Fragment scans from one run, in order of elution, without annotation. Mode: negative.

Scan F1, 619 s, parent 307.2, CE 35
+++ (> 50 %) | 266.4	286.5	246.4
++ (10–50 %) | 242.4	222.4	202.3	216.5	262.6	240.5	182.5	218.4	152.3	128.3	288.4	260.5	214.1	248.3	238.1	224.3	258.2	146.0
+ (≤ 10 %) | 190.2	204.1	238.8	174.2	267.7	278.3

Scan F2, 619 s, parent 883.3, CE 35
+++ (> 50 %) | 883.3	416.7
++ (10–50 %) | 302.6	578.8
+ (≤ 10 %) | 596.9	280.5	438.6	434.7	600.8	314.6

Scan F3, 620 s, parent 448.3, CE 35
+++ (> 50 %) | 448.4	427.3	324.5	387.4	407.5	364.4
++ (10–50 %) | 304.4	316.5	306.1	347.5	428.4	378.6	191.6	303.5	334.6	339.7	358.3	359.6	363.6	213.4	301.5	319.4	344.3	349.4	328.5	408.4	388.3	300.4	307.4	355.3	322.3	430.7	295.3	321.5	302.8	380.3

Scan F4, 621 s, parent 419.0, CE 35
+++ (> 50 %) | 398.4	358.3	378.4
++ (10–50 %) | 314.4	254.6	318.5	171.4	330.3	199.6	298.3	310.5	316.4	338.4	354.3	400.4	266.2	294.5	370.4	216.5	306.6	315.4	350.6	270.2
+ (≤ 10 %) | 272.3	180.2	332.5	359.9	294.2	217.7	258.1	219.1	248.1	340.5	226.8	308.3	336.4

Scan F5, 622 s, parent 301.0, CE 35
+++ (> 50 %) | 280.4	240.5	260.2	198.4
++ (10–50 %) | 196.5	256.5	216.6	164.2	156.3	254.7	236.2	228.4	252.6	172.4	232.3	220.5	192.5
+ (≤ 10 %) | 200.0

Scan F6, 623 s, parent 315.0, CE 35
+++ (> 50 %) | 294.2	254.3
++ (10–50 %) | 296.4	190.2	182.5	210.4	230.1	266.5	186.6	238.5	187.7	246.6	148.2	286.4	250.0	274.5	170.6	160.1	164.5	172.4	180.2	248.3	315.4	152.3
+ (≤ 10 %) | 250.8	170.2	231.0	234.8

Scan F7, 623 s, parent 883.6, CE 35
+++ (> 50 %) | 280.5
++ (10–50 %) | 578.8	240.5	302.7	314.5	258.6	304.7
+ (≤ 10 %) | 416.4	883.3

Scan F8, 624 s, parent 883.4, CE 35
+++ (> 50 %) | 883.3	416.5
++ (10–50 %) | 302.6	578.8
+ (≤ 10 %) | 596.9	434.7	280.5	600.7	240.6	438.6

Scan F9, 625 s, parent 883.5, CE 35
+++ (> 50 %) | 883.3	416.7	302.7
++ (10–50 %) | 578.8	596.9
+ (≤ 10 %) | 600.8	314.6	438.6	434.7

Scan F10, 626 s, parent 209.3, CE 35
+++ (> 50 %) | 144.3
++ (10–50 %) | 209.3	188.4	124.3	164.3	148.3	160.3	166.2	104.3
+ (≤ 10 %) | 172.5	180.4	134.3	189.1	120.2	168.3	110.4	179.9

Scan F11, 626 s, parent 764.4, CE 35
+++ (> 50 %) | 565.2	362.9	764.0
++ (10–50 %) | 764.5	456.5	308.4	302.8	390.4	430.2	493.4	333.2	579.8	744.7	400.6	450.5	561.1	604.2	461.6	328.3	466.3	540.6	580.4	624.5
+ (≤ 10 %) | 306.6	313.0	563.1	723.9	354.6	465.5	494.4	500.5	599.7	621.9	404.3	462.4	520.4

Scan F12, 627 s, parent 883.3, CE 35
+++ (> 50 %) | 280.5	240.4
++ (10–50 %) | 302.6
+ (≤ 10 %) | 569.2	416.9	578.7

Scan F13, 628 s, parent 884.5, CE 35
+++ (> 50 %) | 303.8	281.6	302.6
++ (10–50 %) | 280.7	596.9	454.2	416.7

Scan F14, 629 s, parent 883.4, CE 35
+++ (> 50 %) | 302.7	280.7	416.7
++ (10–50 %) | 314.4	240.3	596.9
+ (≤ 10 %) | 281.7	578.8	600.8	609.4

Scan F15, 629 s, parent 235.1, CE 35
+++ (> 50 %) | 150.4	214.5	122.4
++ (10–50 %) | 206.5	186.3	170.4	216.6

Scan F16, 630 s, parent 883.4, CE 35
+++ (> 50 %) | 883.2	416.6
++ (10–50 %) | 578.8	302.5
+ (≤ 10 %) | 303.7	600.8	596.9	280.7	300.3

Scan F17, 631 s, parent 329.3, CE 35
+++ (> 50 %) | 308.3
++ (10–50 %) | 288.5	268.5	224.4	282.5	184.5	136.4	264.6	196.5	238.6	232.2	174.5	132.3
+ (≤ 10 %) | 228.3	248.5	280.5	329.5	300.5	244.3	242.2

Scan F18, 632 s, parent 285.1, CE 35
+++ (> 50 %) | 264.4	244.3
++ (10–50 %) | 222.6	210.8	180.5	198.5	224.4	238.2	178.5	216.4	220.4	174.4	156.7	204.3	196.3	240.7	154.3	245.2	132.1	218.2	266.0
+ (≤ 10 %) | 136.0

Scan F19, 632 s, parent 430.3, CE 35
+++ (> 50 %) | 430.4	390.6	118.2
++ (10–50 %) | 162.3	412.3	305.4	409.5	410.3	369.5	322.4	349.5	389.6	326.5	345.3	370.2	325.3	381.6	310.4	303.7	330.4	321.4	214.7	338.3	300.4	298.2	316.5
+ (≤ 10 %) | 329.8	401.4	301.3	311.7	351.3	218.2	236.2	284.1	367.3	304.4

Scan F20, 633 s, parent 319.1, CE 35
+++ (> 50 %) | 298.2
++ (10–50 %) | 278.4	234.2	194.4	214.4	254.4	144.5	238.4	290.4	232.2	190.5	258.5	232.6
+ (≤ 10 %) | 203.0	204.3	300.0	114.4	270.5	176.7	182.5	274.5	219.8	319.2

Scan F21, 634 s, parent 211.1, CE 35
+++ (> 50 %) | 136.4	190.3	166.3	182.4
++ (10–50 %) | 140.3	116.3	150.4	156.3	170.3	170.9	142.3	195.4	122.3	155.5	192.3	130.2	146.1
+ (≤ 10 %) | 167.1

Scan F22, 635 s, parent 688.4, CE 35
+++ (> 50 %) | 688.1	226.5	472.8
++ (10–50 %) | 252.7	436.1	487.1	542.5	614.0	330.5	461.7	608.6	394.7	378.1	424.4	421.1	560.5	430.5	354.5	477.7	504.5	648.6	440.3	432.4	438.7	442.6	548.7
+ (≤ 10 %) | 302.4	386.5	540.6	444.5	670.8	254.6	484.4	306.5	364.3	398.4

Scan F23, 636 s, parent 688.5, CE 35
+++ (> 50 %) | 252.6	226.5	688.5
++ (10–50 %) | 472.7	254.8	446.3	464.4	477.8	546.0	496.7	668.7	542.7	400.2	590.7
+ (≤ 10 %) | 322.3	501.4	502.5	613.8	458.5	487.1	512.3	408.4	504.6	588.2	328.3	462.9	670.6	354.3	366.4	390.5	436.3	456.3	460.4	473.5

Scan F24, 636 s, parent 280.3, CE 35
+++ (> 50 %) | 280.4
++ (10–50 %) | 260.3	220.5	216.4	241.2	166.4	240.4	232.5	218.3	259.4
+ (≤ 10 %) | 174.2	164.2	234.1	261.0	145.6	178.8	204.4	148.0	152.2	192.3	239.3	233.3	193.4	164.9	192.8	236.9

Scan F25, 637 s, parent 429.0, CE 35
+++ (> 50 %) | 388.4	368.4	408.4	304.5
++ (10–50 %) | 264.5	308.4	328.4	348.4	300.5	324.3	280.2	320.4	344.5	302.3	256.4	340.3	322.3	343.0	170.3	238.4	360.5	306.5	260.7	284.5	380.5	244.1	262.3	382.9	298.3
+ (≤ 10 %) | 303.8	208.2	292.3	382.4	174.1	278.2	340.9

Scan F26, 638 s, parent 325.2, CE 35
+++ (> 50 %) | 304.4
++ (10–50 %) | 284.4	264.2	244.4	256.4
+ (≤ 10 %) | 240.4	192.2	220.3	260.5	200.4	176.3	170.3	208.1	224.4	296.2	182.4	216.2	306.6	218.6	278.6

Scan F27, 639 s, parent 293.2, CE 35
+++ (> 50 %) | 192.5	220.7	235.6
++ (10–50 %) | 248.5	274.3	252.4	204.5	208.4	222.4	236.7	272.4	135.7	188.5	164.3	164.7	212.2
+ (≤ 10 %) | 176.1	160.2

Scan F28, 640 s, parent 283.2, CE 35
+++ (> 50 %) | 222.4	262.4	242.5
++ (10–50 %) | 242.0	216.3	176.3	194.2	178.4	198.3	264.6	158.4	254.3	234.4	200.6	239.9	283.5	202.3	179.4	218.6
+ (≤ 10 %) | 221.0

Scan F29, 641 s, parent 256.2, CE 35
+++ (> 50 %) | 195.5	215.4
++ (10–50 %) | 216.4	146.2	191.5	120.7	187.6	235.1	227.4	152.8
+ (≤ 10 %) | 155.9

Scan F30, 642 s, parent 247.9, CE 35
+++ (> 50 %) | 207.3	201.4	227.4
++ (10–50 %) | 171.3	219.4	187.2	199.4	183.4	203.5	130.3	163.2	178.3	167.4	190.4	155.5	150.4	159.1	195.6	185.1
+ (≤ 10 %) | 111.1

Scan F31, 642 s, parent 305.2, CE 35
+++ (> 50 %) | 264.3	154.3
++ (10–50 %) | 198.4	244.3	224.2	240.3	220.5	284.4	180.3	200.4	178.1	222.4	216.5	261.3	236.4	194.8	192.1	260.3	156.3	238.3	204.1
+ (≤ 10 %) | 166.8	217.0

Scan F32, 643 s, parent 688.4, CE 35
+++ (> 50 %) | 252.4	226.8	688.1	472.7
++ (10–50 %) | 451.8	587.5	334.6	688.8	501.0	504.4	668.9	326.4	628.4	438.4	464.4	477.7	484.7	568.6	404.2
+ (≤ 10 %) | 198.4	374.5	254.6	476.9	399.2	492.0	432.6	613.8	252.8	396.4	522.5	418.4	504.9	544.4

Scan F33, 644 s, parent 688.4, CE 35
+++ (> 50 %) | 226.5	252.6
++ (10–50 %) | 472.8	587.9	484.5	544.2	688.6	668.7	426.4
+ (≤ 10 %) | 378.5	420.2	224.5	328.3	382.1	524.5	223.5	474.5	451.6	504.4	477.5	604.5	440.3	496.4	298.3	424.2	366.5	444.3	526.5	528.5	374.5	443.5	456.3

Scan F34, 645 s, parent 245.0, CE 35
+++ (> 50 %) | 180.3	204.4
++ (10–50 %) | 224.4	216.4	164.3	140.3	160.5	198.4	178.5	196.7
+ (≤ 10 %) | 136.4	205.1	184.2	200.4	226.4	202.5	181.3

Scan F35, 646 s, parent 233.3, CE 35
+++ (> 50 %) | 186.5	214.3	212.3	166.2
++ (10–50 %) | 204.4	116.2	192.4	188.5	214.7	124.1	172.2
+ (≤ 10 %) | 184.2	144.0

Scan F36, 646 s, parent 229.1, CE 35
+++ (> 50 %) | 180.4	208.3
++ (10–50 %) | 200.6	142.0	188.3	136.3	140.2	168.5	182.5	144.2	164.3	183.4	210.1	181.5	116.0	166.6
+ (≤ 10 %) | 160.2

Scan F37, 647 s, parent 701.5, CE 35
+++ (> 50 %) | 311.7
+ (≤ 10 %) | 701.2	375.5	539.5	511.7	555.7

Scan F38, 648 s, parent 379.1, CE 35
+++ (> 50 %) | 338.5	358.4	318.4
++ (10–50 %) | 298.3	310.5	254.3	332.6	230.4	360.4	274.5	278.4	266.5	234.5	272.7	314.3
+ (≤ 10 %) | 198.3	330.4	206.3	294.3	214.6	250.5	290.6	244.2	290.1	118.1	340.2

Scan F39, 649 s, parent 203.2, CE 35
+++ (> 50 %) | 182.3
++ (10–50 %) | 116.2	184.4	154.2	158.3	138.2	134.7	142.4	112.1
+ (≤ 10 %) | 156.8	174.4

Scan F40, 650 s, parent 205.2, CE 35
+++ (> 50 %) | 164.4	184.3	116.3
++ (10–50 %) | 120.3	176.4	128.3	144.3	154.6	140.1	124.3	205.5	134.4
+ (≤ 10 %) | 160.4	158.8	161.1	162.5	122.4

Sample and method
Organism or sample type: Mus musculus
Acquired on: ABI Sciex 5500 QTrap
This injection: method: EMS with IDA, negative mode, C18; time: embryonic day 18.5; material: embryonic eye lens; genotype: Gpx4 knockout; sample source: Eye lens tissue; chromatography: Reversed phase; Thermo Accucore C18 (100 x 4.6mm, 2um)
Study: Deficiency in glutathione peroxidase 4 (GPX4) results in abnormal lens development and newborn cataract
